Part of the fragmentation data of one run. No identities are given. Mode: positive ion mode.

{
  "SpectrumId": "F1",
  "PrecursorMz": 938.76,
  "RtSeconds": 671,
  "peak_list": [[158.97, 11], [226.95, 46], [335.22, 13], [336.23, 13], [362.92, 17], [522.59, 100], [523.60, 49], [629.48, 16], [770.85, 13], [936.58, 12]]
}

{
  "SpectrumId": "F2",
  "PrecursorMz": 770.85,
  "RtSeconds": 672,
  "peak_list": [[158.96, 18], [226.95, 100], [336.92, 8], [362.93, 24], [363.92, 8], [430.91, 56], [498.90, 67], [566.89, 40], [634.87, 23], [768.59, 8]]
}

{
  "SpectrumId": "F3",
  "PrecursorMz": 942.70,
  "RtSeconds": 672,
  "peak_list": [[226.95, 47], [335.22, 19], [522.60, 100], [523.60, 55], [566.92, 11], [629.47, 19], [685.47, 17], [702.86, 13], [942.70, 64], [942.83, 11]]
}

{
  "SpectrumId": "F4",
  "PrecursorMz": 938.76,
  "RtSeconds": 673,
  "peak_list": [[158.96, 11], [226.95, 31], [362.92, 11], [522.60, 100], [523.60, 55], [524.61, 19], [566.89, 16], [629.47, 18], [634.88, 11], [699.27, 13]]
}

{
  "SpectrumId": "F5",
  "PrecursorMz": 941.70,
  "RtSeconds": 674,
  "peak_list": [[226.95, 30], [335.22, 14], [362.92, 13], [498.91, 9], [522.60, 69], [523.60, 19], [524.61, 9], [629.47, 21], [685.46, 13], [941.70, 100]]
}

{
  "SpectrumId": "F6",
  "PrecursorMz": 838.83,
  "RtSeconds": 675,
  "peak_list": [[46.41, 7], [226.95, 100], [294.94, 10], [362.93, 10], [430.92, 15], [498.92, 12], [566.89, 23], [702.87, 25], [703.87, 8], [770.86, 8]]
}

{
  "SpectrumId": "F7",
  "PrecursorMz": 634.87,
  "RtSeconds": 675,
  "peak_list": [[158.96, 35], [226.95, 100], [254.29, 11], [362.93, 63], [400.21, 11], [430.91, 69], [431.92, 15], [569.38, 20], [570.39, 19], [634.47, 14]]
}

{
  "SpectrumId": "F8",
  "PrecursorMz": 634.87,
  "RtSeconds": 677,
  "peak_list": [[158.96, 19], [226.95, 96], [294.94, 26], [362.93, 87], [363.93, 13], [430.92, 100], [431.91, 9], [498.90, 29], [569.38, 27], [570.38, 16]]
}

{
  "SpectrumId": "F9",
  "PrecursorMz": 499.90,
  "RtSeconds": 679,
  "peak_list": [[158.96, 23], [184.89, 11], [226.95, 100], [320.87, 14], [362.93, 7], [363.93, 9], [430.90, 10], [497.48, 7], [497.59, 8], [498.33, 9]]
}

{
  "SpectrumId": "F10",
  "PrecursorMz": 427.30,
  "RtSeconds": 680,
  "peak_list": [[158.96, 11], [226.95, 100], [227.00, 7], [294.94, 6], [296.33, 11], [321.43, 6], [384.39, 8], [425.33, 9], [425.46, 7], [427.56, 7]]
}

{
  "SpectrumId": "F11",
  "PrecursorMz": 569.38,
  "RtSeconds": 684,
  "peak_list": [[158.96, 22], [226.95, 77], [227.96, 6], [294.94, 16], [362.93, 59], [430.92, 48], [431.92, 14], [566.60, 6], [566.61, 7], [569.38, 100]]
}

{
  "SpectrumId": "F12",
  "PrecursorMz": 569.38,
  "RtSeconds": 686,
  "peak_list": [[158.96, 15], [226.95, 90], [294.94, 14], [362.93, 56], [363.93, 9], [430.91, 39], [431.92, 7], [530.52, 5], [569.38, 100], [569.58, 5]]
}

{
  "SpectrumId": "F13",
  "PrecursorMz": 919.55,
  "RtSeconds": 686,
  "peak_list": [[226.95, 46], [476.26, 24], [503.25, 65], [591.26, 57], [592.28, 24], [607.26, 22], [677.30, 37], [789.98, 31], [917.53, 89], [919.55, 100]]
}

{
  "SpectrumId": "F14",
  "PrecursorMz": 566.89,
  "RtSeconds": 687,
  "peak_list": [[158.96, 12], [226.95, 95], [227.95, 9], [294.94, 19], [362.93, 100], [364.94, 7], [430.92, 41], [431.91, 10], [498.90, 10], [520.57, 7]]
}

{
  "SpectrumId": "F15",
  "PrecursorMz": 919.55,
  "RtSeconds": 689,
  "peak_list": [[226.95, 100], [476.26, 38], [503.25, 62], [504.24, 35], [531.23, 38], [537.26, 36], [591.26, 96], [899.52, 40], [917.54, 81], [919.56, 97]]
}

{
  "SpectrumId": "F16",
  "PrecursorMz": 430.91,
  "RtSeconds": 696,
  "peak_list": [[90.98, 6], [91.99, 5], [158.96, 17], [184.89, 7], [217.19, 6], [226.95, 100], [227.95, 10], [362.94, 9], [412.95, 8], [429.24, 5]]
}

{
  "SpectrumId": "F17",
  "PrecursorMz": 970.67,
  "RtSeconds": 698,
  "peak_list": [[226.95, 100], [430.92, 14], [498.91, 22], [578.30, 13], [691.37, 17], [702.86, 21], [770.85, 14], [906.84, 15], [967.68, 13], [970.68, 22]]
}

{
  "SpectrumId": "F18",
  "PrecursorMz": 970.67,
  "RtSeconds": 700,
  "peak_list": [[158.96, 20], [226.95, 100], [294.94, 23], [362.93, 24], [566.89, 26], [578.29, 23], [702.88, 25], [838.84, 27], [906.80, 14], [970.69, 20]]
}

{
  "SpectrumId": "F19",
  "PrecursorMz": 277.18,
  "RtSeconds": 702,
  "peak_list": [[48.25, 10], [136.08, 7], [142.99, 8], [181.96, 9], [236.06, 9], [248.90, 10], [277.02, 6], [277.08, 7], [277.14, 13], [277.18, 100]]
}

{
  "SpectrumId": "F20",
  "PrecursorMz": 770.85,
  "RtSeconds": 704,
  "peak_list": [[158.96, 30], [226.95, 100], [362.93, 33], [430.91, 56], [498.90, 32], [566.89, 23], [634.87, 45], [702.87, 12], [767.47, 14], [770.85, 13]]
}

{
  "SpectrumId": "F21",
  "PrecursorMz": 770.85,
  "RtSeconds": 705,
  "peak_list": [[158.97, 32], [226.95, 100], [228.95, 12], [362.93, 36], [430.92, 59], [498.90, 44], [566.89, 21], [567.92, 12], [634.88, 24], [768.81, 13]]
}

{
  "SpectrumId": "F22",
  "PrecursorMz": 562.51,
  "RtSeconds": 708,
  "peak_list": [[158.96, 8], [226.95, 38], [294.94, 11], [362.93, 49], [430.91, 40], [558.56, 7], [559.38, 6], [559.56, 13], [560.57, 7], [562.52, 100]]
}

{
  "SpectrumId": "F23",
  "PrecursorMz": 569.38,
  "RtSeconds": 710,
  "peak_list": [[158.96, 11], [226.95, 99], [227.95, 13], [294.94, 27], [362.93, 68], [363.93, 12], [430.91, 56], [566.62, 10], [567.63, 11], [569.38, 100]]
}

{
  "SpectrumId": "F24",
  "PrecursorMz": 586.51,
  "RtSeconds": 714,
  "peak_list": [[158.96, 8], [226.95, 13], [242.93, 9], [252.88, 8], [447.90, 10], [549.38, 8], [583.48, 9], [584.43, 9], [586.52, 100], [586.57, 11]]
}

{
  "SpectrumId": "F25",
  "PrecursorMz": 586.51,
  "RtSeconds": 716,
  "peak_list": [[107.97, 9], [226.95, 14], [227.96, 10], [267.13, 9], [291.19, 10], [354.89, 8], [530.02, 10], [583.42, 9], [586.51, 100], [586.58, 8]]
}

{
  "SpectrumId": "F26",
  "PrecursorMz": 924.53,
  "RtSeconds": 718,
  "peak_list": [[226.95, 14], [242.92, 9], [362.93, 11], [430.91, 8], [508.59, 10], [597.24, 10], [891.51, 11], [922.01, 100], [923.01, 27], [924.53, 55]]
}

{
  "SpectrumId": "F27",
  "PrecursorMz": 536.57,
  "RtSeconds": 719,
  "peak_list": [[95.09, 6], [270.31, 6], [284.29, 8], [284.33, 6], [285.32, 7], [311.14, 6], [387.21, 6], [441.29, 16], [533.82, 5], [536.58, 100]]
}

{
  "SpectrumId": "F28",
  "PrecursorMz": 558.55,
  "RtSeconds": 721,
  "peak_list": [[162.94, 9], [226.95, 21], [354.89, 11], [489.32, 8], [516.52, 10], [530.81, 9], [555.34, 9], [558.33, 12], [558.56, 100], [558.80, 10]]
}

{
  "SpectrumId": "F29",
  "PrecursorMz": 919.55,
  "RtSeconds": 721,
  "peak_list": [[226.95, 100], [275.12, 24], [430.92, 23], [504.27, 23], [536.96, 23], [537.22, 22], [591.26, 94], [917.58, 34], [917.66, 25], [919.55, 73]]
}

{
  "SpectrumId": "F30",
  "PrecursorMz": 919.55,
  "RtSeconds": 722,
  "peak_list": [[226.95, 64], [498.91, 30], [503.25, 35], [579.29, 27], [591.25, 30], [645.26, 32], [678.30, 24], [832.56, 25], [917.58, 47], [919.56, 100]]
}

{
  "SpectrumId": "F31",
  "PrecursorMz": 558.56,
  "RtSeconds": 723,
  "peak_list": [[158.96, 5], [216.92, 4], [226.95, 9], [284.81, 3], [330.84, 3], [420.87, 3], [555.34, 11], [555.85, 4], [556.32, 3], [558.56, 100]]
}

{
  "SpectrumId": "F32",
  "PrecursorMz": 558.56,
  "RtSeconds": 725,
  "peak_list": [[202.19, 7], [226.95, 11], [353.06, 7], [354.89, 7], [362.92, 10], [510.77, 8], [526.35, 9], [526.81, 7], [558.44, 7], [558.56, 100]]
}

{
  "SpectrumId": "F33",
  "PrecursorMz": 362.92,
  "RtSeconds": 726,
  "peak_list": [[69.41, 9], [80.12, 11], [97.94, 10], [105.06, 9], [158.96, 70], [185.48, 10], [226.95, 100], [294.61, 9], [360.23, 23], [361.24, 26]]
}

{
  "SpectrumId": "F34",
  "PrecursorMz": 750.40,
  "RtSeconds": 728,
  "peak_list": [[226.95, 14], [693.35, 9], [709.38, 100], [710.38, 40], [711.38, 56], [712.38, 34], [746.84, 20], [747.84, 19], [748.57, 9], [750.52, 9]]
}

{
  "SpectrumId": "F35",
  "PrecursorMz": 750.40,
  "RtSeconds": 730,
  "peak_list": [[226.95, 14], [349.14, 9], [709.38, 100], [710.39, 53], [711.38, 41], [712.38, 15], [713.40, 7], [746.84, 11], [747.85, 19], [750.51, 8]]
}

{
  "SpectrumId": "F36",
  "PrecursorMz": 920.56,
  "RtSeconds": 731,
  "peak_list": [[226.95, 100], [379.92, 21], [430.92, 21], [563.27, 21], [620.30, 19], [640.30, 24], [641.27, 24], [677.29, 24], [917.57, 40], [920.57, 64]]
}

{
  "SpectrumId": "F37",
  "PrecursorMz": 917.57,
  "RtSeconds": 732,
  "peak_list": [[226.95, 100], [362.93, 36], [406.94, 36], [430.91, 40], [477.28, 31], [495.57, 54], [591.26, 34], [592.26, 34], [627.28, 31], [899.59, 28]]
}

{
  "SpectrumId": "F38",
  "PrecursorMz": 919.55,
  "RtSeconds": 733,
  "peak_list": [[158.96, 38], [226.95, 82], [362.93, 25], [430.91, 36], [498.92, 29], [504.25, 28], [591.25, 42], [678.31, 41], [917.55, 28], [919.56, 100]]
}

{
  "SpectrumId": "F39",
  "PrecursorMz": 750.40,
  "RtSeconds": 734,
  "peak_list": [[226.95, 3], [693.35, 3], [694.34, 3], [709.38, 100], [710.38, 32], [711.38, 40], [712.38, 15], [713.40, 6], [746.85, 4], [747.85, 3]]
}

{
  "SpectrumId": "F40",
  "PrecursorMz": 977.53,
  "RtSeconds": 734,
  "peak_list": [[226.95, 100], [294.94, 25], [362.93, 31], [364.93, 18], [631.25, 27], [702.87, 24], [871.50, 21], [909.55, 27], [932.55, 23], [973.69, 17]]
}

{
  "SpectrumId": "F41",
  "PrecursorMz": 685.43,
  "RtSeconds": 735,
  "peak_list": [[226.95, 1], [685.44, 100]]
}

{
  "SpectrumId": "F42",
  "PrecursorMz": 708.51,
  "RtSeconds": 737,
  "peak_list": [[439.20, 25], [495.27, 100], [496.27, 53], [551.33, 46], [552.33, 16], [607.39, 19], [663.45, 56], [664.45, 27], [705.47, 20], [708.51, 62]]
}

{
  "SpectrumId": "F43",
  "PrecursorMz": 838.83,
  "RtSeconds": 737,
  "peak_list": [[176.12, 15], [226.95, 100], [294.93, 15], [362.92, 24], [430.91, 34], [566.89, 52], [568.89, 15], [634.88, 28], [702.86, 41], [770.85, 17]]
}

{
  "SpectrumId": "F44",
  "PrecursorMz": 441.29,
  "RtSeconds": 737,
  "peak_list": [[158.96, 11], [175.04, 12], [192.28, 9], [303.99, 10], [381.70, 14], [422.19, 10], [438.51, 13], [439.16, 10], [439.50, 17], [441.30, 100]]
}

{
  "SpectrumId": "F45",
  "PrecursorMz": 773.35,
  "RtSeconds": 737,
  "peak_list": [[108.08, 17], [158.96, 24], [226.95, 100], [362.92, 21], [417.02, 17], [430.91, 34], [498.90, 32], [566.89, 29], [634.87, 19], [773.35, 35]]
}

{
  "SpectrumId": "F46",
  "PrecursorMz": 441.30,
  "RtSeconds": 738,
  "peak_list": [[140.14, 9], [148.96, 8], [226.95, 10], [372.16, 9], [407.12, 7], [439.50, 8], [441.23, 7], [441.30, 100], [441.36, 7], [441.39, 8]]
}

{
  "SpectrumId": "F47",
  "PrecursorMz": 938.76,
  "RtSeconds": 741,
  "peak_list": [[158.96, 27], [226.95, 85], [277.17, 23], [335.22, 50], [362.93, 36], [430.91, 36], [629.47, 100], [630.47, 66], [685.46, 24], [686.47, 26]]
}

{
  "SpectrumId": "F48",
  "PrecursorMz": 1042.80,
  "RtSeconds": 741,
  "peak_list": [[226.95, 100], [362.92, 54], [430.91, 36], [494.56, 21], [702.85, 31], [770.85, 63], [838.84, 44], [906.83, 81], [910.55, 25], [974.81, 36]]
}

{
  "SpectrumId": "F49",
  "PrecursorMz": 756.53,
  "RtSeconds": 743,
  "peak_list": [[226.95, 34], [624.86, 13], [685.45, 19], [686.44, 14], [711.38, 100], [712.38, 72], [713.38, 29], [714.39, 14], [753.41, 14], [756.52, 16]]
}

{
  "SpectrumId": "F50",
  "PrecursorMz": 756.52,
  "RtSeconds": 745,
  "peak_list": [[75.51, 13], [226.95, 45], [352.90, 13], [362.92, 20], [711.38, 100], [712.38, 94], [713.38, 51], [714.38, 18], [753.40, 14], [756.53, 54]]
}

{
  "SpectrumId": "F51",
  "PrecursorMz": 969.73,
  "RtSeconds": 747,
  "peak_list": [[226.95, 74], [362.93, 36], [430.91, 14], [498.91, 12], [566.90, 15], [671.48, 34], [673.49, 12], [770.85, 20], [838.84, 15], [969.74, 100]]
}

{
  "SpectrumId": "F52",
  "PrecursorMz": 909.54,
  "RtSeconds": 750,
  "peak_list": [[226.95, 100], [362.93, 38], [430.91, 18], [537.23, 26], [555.23, 37], [631.25, 40], [634.87, 23], [702.86, 25], [770.85, 21], [909.54, 56]]
}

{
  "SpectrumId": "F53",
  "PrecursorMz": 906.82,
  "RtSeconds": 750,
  "peak_list": [[226.95, 100], [362.93, 27], [537.22, 34], [566.89, 15], [631.25, 31], [632.25, 15], [634.88, 30], [702.86, 22], [903.57, 21], [904.57, 39]]
}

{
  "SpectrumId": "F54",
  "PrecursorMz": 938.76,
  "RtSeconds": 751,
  "peak_list": [[226.95, 100], [335.22, 23], [362.93, 32], [430.92, 43], [498.89, 32], [629.47, 60], [630.48, 24], [685.46, 28], [687.47, 19], [702.87, 35]]
}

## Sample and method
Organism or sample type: Cyanobacteria
MS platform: maXis
Preparation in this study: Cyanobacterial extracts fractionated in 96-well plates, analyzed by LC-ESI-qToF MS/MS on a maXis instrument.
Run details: method: LC-ESI-qToF MS/MS, maXis
Study: Cyanobacteria
Accession: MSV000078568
